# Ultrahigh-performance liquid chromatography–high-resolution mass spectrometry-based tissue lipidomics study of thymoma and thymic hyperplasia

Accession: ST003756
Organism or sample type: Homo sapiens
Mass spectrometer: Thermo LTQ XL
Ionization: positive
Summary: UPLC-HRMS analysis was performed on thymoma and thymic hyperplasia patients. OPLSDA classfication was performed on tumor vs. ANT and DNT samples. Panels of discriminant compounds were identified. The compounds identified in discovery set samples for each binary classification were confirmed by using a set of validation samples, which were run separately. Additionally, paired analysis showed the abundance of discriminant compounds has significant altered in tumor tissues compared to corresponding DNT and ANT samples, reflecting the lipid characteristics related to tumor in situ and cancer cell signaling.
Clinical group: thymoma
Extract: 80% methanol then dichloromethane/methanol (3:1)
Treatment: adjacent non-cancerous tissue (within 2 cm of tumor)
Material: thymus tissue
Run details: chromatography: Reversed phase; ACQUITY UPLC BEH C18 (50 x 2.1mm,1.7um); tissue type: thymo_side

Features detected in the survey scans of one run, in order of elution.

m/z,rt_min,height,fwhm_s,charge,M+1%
338.324,3.03,1.4e4,11,1,30
675.605,3.03,1.1e4,7,-,-
675.754,3.03,1.0e4,13,1,47
1096.957,3.03,1.0e4,9,1,97
552.480,3.03,9.2e3,8,1,41
1164.946,3.03,8.2e3,8,1,87
1035.993,3.03,7.9e3,9,1,46
406.327,3.03,6.4e3,12,-,-
677.718,3.03,6.4e3,10,-,-
484.500,3.03,6.3e3,19,-,-
897.625,3.03,5.9e3,10,-,-
675.567,3.03,5.6e3,7,3,79
925.620,3.03,4.9e3,11,1,61
675.511,3.03,4.9e3,4,3,80
675.491,3.03,4.5e3,7,3,166
676.439,3.03,4.0e3,9,3,161
303.297,3.03,3.5e3,12,-,-
484.460,3.04,2.1e4,17,1,30
422.293,3.04,2.0e4,15,-,-
514.366,3.04,1.7e4,17,1,27
494.301,3.04,1.3e4,12,1,31
283.741,3.04,1.2e4,15,-,-
198.716,3.04,7.2e3,14,-,-
528.417,3.04,7.1e3,9,-,-
446.374,3.04,6.1e3,12,-,-
341.350,3.04,5.6e3,9,-,-
610.270,3.04,5.5e3,12,-,-
827.613,3.04,5.5e3,11,-,-
805.692,3.04,5.3e3,13,1,58
198.724,3.04,5.2e3,16,-,-
965.877,3.04,4.9e3,14,-,-
427.355,3.04,4.3e3,9,-,-
196.912,3.04,4.0e3,11,-,-
198.714,3.04,3.7e3,14,-,-
121.122,3.06,6.8e4,19,-,-
500.423,3.06,8.1e3,16,-,-
425.361,3.06,4.2e3,16,-,-
508.352,3.07,5.4e3,13,-,-
632.392,3.09,4.7e3,11,-,-
484.518,3.09,4.0e3,7,-,-
